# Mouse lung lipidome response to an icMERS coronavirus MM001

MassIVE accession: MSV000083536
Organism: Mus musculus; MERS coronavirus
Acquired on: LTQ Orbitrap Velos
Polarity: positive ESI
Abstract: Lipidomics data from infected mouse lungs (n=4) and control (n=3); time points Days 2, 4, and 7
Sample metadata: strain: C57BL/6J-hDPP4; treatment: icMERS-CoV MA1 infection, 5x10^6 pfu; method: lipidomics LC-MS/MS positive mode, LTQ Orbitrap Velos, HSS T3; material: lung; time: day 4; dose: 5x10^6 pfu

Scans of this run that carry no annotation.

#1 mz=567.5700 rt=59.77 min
284.357: 8 / 311.379: 96 / 312.353: 9 / 327.401: 66 / 328.396: 99 / 548.680: 100 / 549.716: 41

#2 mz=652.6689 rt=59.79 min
565.684: 100 / 634.770: 3

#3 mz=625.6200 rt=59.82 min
295.251: 3 / 313.333: 4 / 339.358: 10 / 369.172: 5 / 566.705: 25 / 567.661: 100 / 568.776: 7 / 569.490: 60 / 570.596: 3 / 590.706: 6 / 607.620: 25 / 608.704: 11

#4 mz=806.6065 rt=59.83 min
95.086: 4 / 121.101: 3 / 146.982: 3 / 184.073: 100 / 185.077: 13 / 292.300: 5 / 390.276: 6 / 391.280: 5 / 417.336: 25 / 418.340: 32 / 624.568: 24 / 748.561: 8

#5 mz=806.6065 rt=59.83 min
184.044: 9 / 390.362: 100 / 391.359: 80 / 417.405: 30 / 418.417: 40 / 666.712: 10 / 748.705: 36 / 789.750: 29

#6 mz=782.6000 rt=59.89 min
184.143: 19 / 364.425: 5 / 365.390: 4 / 389.456: 21 / 390.432: 36 / 391.461: 24 / 392.453: 71 / 393.438: 100 / 394.421: 48 / 641.773: 42 / 722.737: 5 / 723.676: 15 / 763.745: 10 / 764.791: 36

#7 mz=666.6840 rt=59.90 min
551.615: 22 / 553.474: 5 / 554.577: 8 / 565.664: 58 / 608.581: 4 / 609.557: 27 / 610.520: 100 / 611.271: 5 / 630.837: 4 / 631.838: 7 / 648.751: 90 / 649.672: 11

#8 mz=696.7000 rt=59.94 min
305.348: 6 / 311.323: 4 / 323.348: 40 / 340.003: 8 / 397.457: 41 / 423.361: 33 / 565.671: 5 / 573.693: 6 / 577.602: 100 / 598.706: 7 / 599.618: 19 / 636.835: 3 / 678.643: 15 / 679.677: 28 / 680.526: 21

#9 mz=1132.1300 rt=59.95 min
414.660: 10 / 481.533: 11 / 504.515: 10 / 506.331: 11 / 522.484: 12 / 523.449: 31 / 533.734: 9 / 547.796: 9 / 604.945: 14 / 626.734: 24 / 627.889: 41 / 629.797: 13 / 644.672: 49 / 645.775: 100 / 698.554: 8 / 807.915: 9 / 828.864: 10 / 863.671: 7 / 870.034: 9 / 886.889: 18 / 969.995: 69 / 971.039: 20 / 1032.080: 12 / 1072.265: 9 / 1073.614: 23 / 1088.903: 10 / 1113.992: 41 / 1115.408: 10

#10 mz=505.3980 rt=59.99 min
109.112: 3 / 123.090: 8 / 125.128: 6 / 137.182: 5 / 165.211: 4 / 351.362: 5 / 431.442: 4 / 435.865: 3 / 439.515: 4 / 445.509: 7 / 447.523: 15 / 487.550: 100 / 488.438: 18 / 497.213: 4

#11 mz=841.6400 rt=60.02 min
184.095: 100 / 185.101: 15 / 655.782: 5 / 656.739: 56 / 823.864: 7

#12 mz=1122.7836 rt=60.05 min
467.376: 16 / 489.376: 29 / 494.356: 11 / 495.572: 11 / 498.450: 16 / 530.391: 23 / 536.375: 11 / 541.400: 12 / 546.516: 23 / 607.670: 14 / 672.541: 16 / 785.783: 18 / 835.960: 14 / 858.984: 11 / 864.794: 13 / 873.214: 25 / 878.629: 13 / 897.563: 12 / 982.112: 38 / 1004.725: 10 / 1006.840: 21 / 1018.713: 20 / 1020.959: 27 / 1062.927: 25 / 1078.995: 29 / 1091.143: 21 / 1093.795: 17 / 1105.067: 100

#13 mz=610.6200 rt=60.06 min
149.045: 12 / 221.084: 25 / 239.094: 12 / 281.050: 13 / 283.262: 9 / 285.010: 15 / 299.061: 16 / 355.069: 100 / 356.071: 21 / 400.984: 7 / 415.037: 8 / 418.994: 5 / 489.053: 3

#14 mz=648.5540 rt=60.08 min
269.314: 5 / 287.343: 14 / 327.378: 86 / 361.361: 12 / 592.519: 3 / 613.665: 20 / 630.721: 27 / 631.675: 100

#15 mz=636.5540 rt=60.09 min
313.357: 12 / 337.348: 22 / 339.382: 19 / 363.388: 6 / 601.641: 76 / 618.737: 23 / 619.669: 100

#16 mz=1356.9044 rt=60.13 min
601.615: 32 / 619.904: 60 / 631.463: 30 / 650.787: 31 / 705.654: 29 / 729.622: 78 / 734.609: 59 / 781.022: 57 / 788.832: 74 / 790.082: 51 / 801.109: 49 / 810.577: 58 / 843.659: 39 / 867.220: 33 / 873.008: 32 / 877.970: 33 / 888.943: 38 / 981.990: 28 / 997.386: 42 / 1037.982: 37 / 1145.911: 61 / 1147.206: 68 / 1175.779: 39 / 1254.129: 34 / 1299.063: 37 / 1314.504: 74 / 1339.095: 100 / 1340.229: 65

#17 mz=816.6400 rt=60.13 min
184.040: 100 / 185.018: 30 / 186.022: 11 / 631.655: 5 / 798.821: 7

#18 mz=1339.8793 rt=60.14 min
589.789: 20 / 616.138: 44 / 617.404: 58 / 630.683: 31 / 633.892: 62 / 683.391: 26 / 713.446: 30 / 731.638: 22 / 732.694: 20 / 735.346: 35 / 795.038: 24 / 850.298: 28 / 941.728: 22 / 955.905: 44 / 958.890: 19 / 961.761: 26 / 971.704: 25 / 1000.510: 20 / 1006.010: 21 / 1022.135: 20 / 1064.155: 25 / 1179.126: 24 / 1262.030: 21 / 1279.932: 33 / 1281.148: 44 / 1308.139: 31 / 1321.404: 100 / 1322.232: 96

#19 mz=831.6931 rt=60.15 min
184.017: 100 / 385.306: 16 / 386.314: 16 / 446.404: 85 / 447.406: 83 / 690.876: 5 / 771.602: 4 / 772.735: 6 / 813.755: 38

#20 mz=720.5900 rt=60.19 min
184.106: 100 / 184.967: 5 / 579.648: 10 / 605.764: 12 / 702.669: 6 / 703.786: 10

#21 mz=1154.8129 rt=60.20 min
472.370: 6 / 505.136: 14 / 516.677: 9 / 522.517: 8 / 532.604: 6 / 546.553: 6 / 556.755: 13 / 562.559: 7 / 572.542: 6 / 668.873: 15 / 677.823: 15 / 697.929: 7 / 762.924: 6 / 768.787: 7 / 778.535: 8 / 792.875: 7 / 880.963: 13 / 913.203: 10 / 914.613: 7 / 993.136: 15 / 995.169: 6 / 1029.048: 10 / 1050.188: 9 / 1077.298: 10 / 1094.933: 21 / 1119.086: 6 / 1137.157: 100 / 1137.998: 9

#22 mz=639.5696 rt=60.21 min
254.027: 62 / 283.253: 37 / 284.312: 28 / 289.245: 5 / 295.275: 4 / 305.291: 13 / 307.302: 100 / 311.356: 41 / 312.339: 37 / 313.244: 7 / 315.313: 3 / 565.729: 6 / 566.749: 8 / 581.582: 10 / 583.549: 8 / 603.680: 6 / 621.632: 60 / 622.474: 10

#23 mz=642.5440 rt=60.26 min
311.367: 4 / 385.397: 100 / 386.360: 3 / 511.612: 4 / 544.676: 3 / 578.841: 4 / 579.842: 10 / 582.771: 5 / 584.683: 9 / 607.627: 12 / 614.799: 4 / 624.727: 54 / 625.675: 75

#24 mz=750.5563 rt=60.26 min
183.941: 11 / 184.985: 3 / 361.286: 19 / 364.276: 83 / 365.328: 16 / 366.352: 7 / 386.370: 5 / 387.318: 32 / 390.344: 100 / 392.406: 4 / 451.365: 12 / 453.349: 26 / 477.418: 35 / 479.544: 18 / 575.522: 26 / 607.418: 4 / 609.626: 21 / 626.717: 16 / 651.677: 4 / 652.687: 13 / 663.629: 15 / 690.712: 5 / 692.829: 5 / 707.721: 7 / 715.762: 6 / 732.664: 50 / 733.760: 12

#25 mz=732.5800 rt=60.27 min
184.117: 36 / 340.401: 4 / 364.386: 91 / 365.387: 100 / 366.374: 36 / 367.445: 19 / 368.433: 29 / 369.437: 14 / 392.411: 15 / 393.395: 17 / 394.403: 8 / 713.772: 23 / 714.731: 27

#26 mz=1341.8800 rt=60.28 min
703.360: 20 / 713.546: 16 / 728.742: 15 / 729.707: 19 / 736.851: 25 / 796.008: 16 / 876.736: 15 / 924.309: 16 / 961.008: 15 / 962.309: 15 / 974.274: 16 / 976.914: 19 / 978.756: 26 / 981.847: 18 / 1058.117: 25 / 1178.763: 16 / 1210.361: 15 / 1230.592: 16 / 1248.017: 20 / 1282.081: 25 / 1283.247: 22 / 1285.148: 18 / 1291.778: 25 / 1304.770: 62 / 1312.406: 25 / 1323.606: 40 / 1324.366: 100 / 1325.182: 16

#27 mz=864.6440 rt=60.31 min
184.083: 100 / 679.653: 6 / 769.757: 3 / 804.717: 5 / 805.818: 9 / 806.743: 7 / 847.032: 6

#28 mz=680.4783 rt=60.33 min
175.103: 6 / 184.073: 10 / 198.889: 5 / 224.243: 5 / 311.294: 100 / 321.681: 5 / 372.813: 6 / 392.168: 5 / 509.375: 5 / 550.316: 14 / 630.450: 6

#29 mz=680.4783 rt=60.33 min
311.368: 100 / 312.379: 6 / 339.401: 4 / 384.399: 4 / 498.270: 5 / 506.578: 5 / 537.499: 31 / 552.937: 4 / 565.710: 8 / 578.705: 10 / 583.613: 4 / 593.809: 6 / 606.613: 7 / 617.715: 19 / 620.458: 8 / 621.629: 10 / 622.634: 20 / 624.488: 33 / 627.751: 5 / 634.700: 4 / 635.635: 5 / 636.536: 6 / 644.982: 7 / 645.798: 19 / 648.792: 7 / 662.083: 17 / 662.690: 98 / 663.624: 58

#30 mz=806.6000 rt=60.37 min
184.062: 12 / 385.347: 15 / 386.336: 25 / 387.358: 15 / 389.375: 15 / 390.319: 24 / 392.342: 24 / 415.369: 12 / 417.405: 11 / 418.382: 53 / 420.378: 63 / 421.390: 100 / 422.365: 54 / 665.728: 8 / 788.694: 52

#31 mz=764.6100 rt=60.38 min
184.073: 100 / 185.077: 22 / 186.077: 10 / 294.315: 4 / 295.318: 5

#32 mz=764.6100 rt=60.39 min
184.031: 100 / 185.039: 30 / 186.043: 12 / 294.318: 4 / 295.317: 4 / 623.628: 20

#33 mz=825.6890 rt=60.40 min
184.043: 50 / 683.889: 7 / 684.700: 100 / 685.306: 4 / 807.808: 12

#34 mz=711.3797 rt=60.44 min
319.379: 23 / 337.387: 100 / 340.037: 25 / 411.361: 26 / 412.373: 10 / 437.442: 25 / 438.381: 12 / 577.610: 47 / 578.662: 40 / 580.765: 7 / 590.733: 6 / 612.755: 7 / 665.662: 5 / 693.050: 13 / 694.323: 87

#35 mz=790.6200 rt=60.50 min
184.104: 100 / 185.116: 27 / 186.110: 8 / 605.714: 11 / 649.639: 6

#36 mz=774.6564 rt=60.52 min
184.079: 100 / 185.052: 6 / 652.747: 11 / 757.813: 13

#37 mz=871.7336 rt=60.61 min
184.122: 16 / 462.558: 4 / 479.348: 3 / 528.407: 4 / 585.884: 5 / 682.971: 8 / 685.704: 20 / 686.762: 100 / 688.611: 19 / 689.692: 9 / 699.117: 3 / 773.797: 5 / 783.848: 5 / 812.468: 16 / 813.506: 39 / 815.820: 4 / 835.870: 4 / 841.387: 4 / 853.943: 33 / 854.966: 11 / 856.947: 6

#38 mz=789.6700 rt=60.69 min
184.088: 100 / 185.076: 25 / 186.055: 7 / 770.927: 3 / 771.840: 16

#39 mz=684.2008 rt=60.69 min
149.045: 32 / 167.055: 7 / 207.032: 3 / 221.084: 40 / 223.063: 7 / 225.043: 32 / 239.095: 18 / 266.999: 3 / 281.051: 13 / 285.010: 20 / 295.103: 3 / 299.062: 17 / 341.018: 67 / 355.070: 65 / 359.028: 100 / 400.984: 12 / 418.995: 6 / 429.088: 37 / 475.004: 6

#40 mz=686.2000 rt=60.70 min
149.045: 52 / 167.055: 10 / 221.084: 60 / 222.085: 16 / 223.080: 21 / 225.043: 43 / 226.043: 13 / 227.039: 12 / 239.094: 30 / 281.051: 14 / 285.009: 17 / 287.006: 10 / 299.062: 17 / 301.058: 13 / 341.017: 59 / 342.018: 34 / 343.016: 63 / 355.070: 79 / 356.070: 44 / 357.068: 85 / 359.028: 91 / 360.029: 49 / 361.026: 99 / 402.983: 13 / 429.088: 48 / 430.089: 38 / 431.087: 100 / 477.001: 12

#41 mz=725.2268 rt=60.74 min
361.376: 25 / 362.413: 6 / 364.350: 100 / 365.322: 18 / 425.412: 8 / 451.441: 7 / 577.616: 6 / 578.745: 3 / 605.773: 5 / 608.889: 3 / 627.782: 18 / 666.702: 6 / 706.684: 16 / 707.759: 18

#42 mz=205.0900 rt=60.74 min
115.939: 50 / 126.940: 47 / 157.849: 44 / 163.841: 45 / 163.968: 59 / 184.071: 100 / 205.092: 55

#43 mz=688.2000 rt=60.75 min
149.045: 37 / 151.041: 17 / 221.084: 38 / 222.084: 20 / 223.080: 33 / 225.042: 27 / 227.039: 20 / 239.094: 18 / 241.091: 13 / 301.059: 14 / 341.017: 16 / 342.019: 23 / 343.015: 62 / 344.016: 28 / 345.013: 23 / 355.069: 26 / 356.070: 29 / 357.068: 75 / 358.068: 40 / 359.060: 37 / 360.028: 42 / 361.025: 100 / 362.026: 38 / 363.023: 45 / 430.089: 18 / 431.086: 75 / 432.086: 45 / 433.084: 65

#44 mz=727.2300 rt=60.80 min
271.172: 19 / 363.350: 36 / 364.389: 63 / 366.321: 38 / 390.335: 28 / 453.353: 64 / 454.338: 24 / 551.693: 79 / 552.702: 21 / 579.695: 21 / 585.789: 22 / 586.859: 36 / 596.638: 79 / 602.736: 35 / 609.832: 30 / 611.313: 19 / 615.683: 19 / 628.696: 60 / 629.684: 35 / 630.533: 19 / 650.848: 20 / 663.611: 19 / 667.640: 53 / 668.587: 39 / 669.751: 25 / 708.881: 45 / 710.032: 100 / 718.232: 23

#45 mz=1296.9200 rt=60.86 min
411.365: 13 / 572.786: 13 / 632.978: 43 / 664.542: 27 / 670.686: 33 / 672.609: 28 / 692.575: 11 / 720.411: 19 / 761.651: 19 / 772.704: 23 / 820.697: 48 / 855.143: 13 / 866.755: 45 / 895.817: 14 / 908.874: 33 / 915.053: 46 / 957.905: 15 / 960.977: 26 / 962.145: 22 / 997.056: 34 / 1012.982: 49 / 1030.609: 45 / 1052.693: 22 / 1085.923: 39 / 1124.648: 20 / 1168.005: 29 / 1199.234: 35 / 1279.188: 100

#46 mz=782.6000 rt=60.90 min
184.103: 49 / 361.351: 12 / 362.379: 20 / 390.397: 13 / 391.408: 4 / 392.407: 9 / 393.374: 15 / 394.427: 6 / 420.436: 61 / 421.445: 100 / 422.427: 54 / 599.584: 3 / 641.737: 93 / 722.854: 5 / 723.677: 16 / 763.815: 12 / 764.782: 44

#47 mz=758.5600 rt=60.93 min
184.112: 100 / 184.968: 4 / 364.390: 9 / 365.359: 11 / 366.365: 7 / 367.365: 5 / 390.346: 10 / 391.393: 14 / 392.419: 16 / 393.401: 16 / 394.396: 14 / 395.417: 4 / 503.323: 4 / 617.734: 40 / 740.803: 14

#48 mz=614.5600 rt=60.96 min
146.154: 16 / 146.879: 8 / 163.177: 7 / 248.238: 17 / 250.251: 10 / 262.252: 47 / 264.269: 93 / 265.272: 100 / 266.286: 37 / 309.279: 15 / 357.069: 15 / 378.373: 11 / 398.651: 8 / 469.517: 33 / 523.897: 8 / 537.064: 9 / 543.367: 7 / 557.495: 8 / 583.680: 7

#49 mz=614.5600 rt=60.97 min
264.303: 12 / 265.291: 13 / 266.324: 8 / 313.336: 20 / 314.306: 35 / 315.311: 23 / 339.346: 13 / 340.317: 27 / 341.315: 25 / 357.185: 4 / 578.665: 4 / 579.672: 62 / 596.768: 21 / 597.632: 100

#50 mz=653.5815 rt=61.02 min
185.124: 9 / 227.185: 10 / 263.235: 10 / 269.326: 21 / 293.246: 25 / 311.334: 62 / 315.312: 25 / 325.266: 11 / 329.347: 8 / 339.374: 38 / 355.407: 41 / 356.395: 35 / 371.315: 33 / 379.460: 32 / 380.334: 32 / 385.315: 25 / 387.430: 14 / 389.367: 9 / 407.433: 16 / 408.387: 28 / 548.608: 46 / 561.654: 18 / 576.637: 40 / 579.539: 13 / 595.713: 11 / 597.666: 47 / 635.654: 100 / 636.598: 45

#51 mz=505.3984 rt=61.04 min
123.155: 4 / 137.082: 7 / 165.139: 4 / 235.215: 5 / 341.329: 3 / 379.450: 3 / 387.268: 4 / 429.459: 5 / 447.542: 10 / 470.738: 4 / 473.575: 4 / 477.540: 4 / 487.538: 100 / 488.455: 11
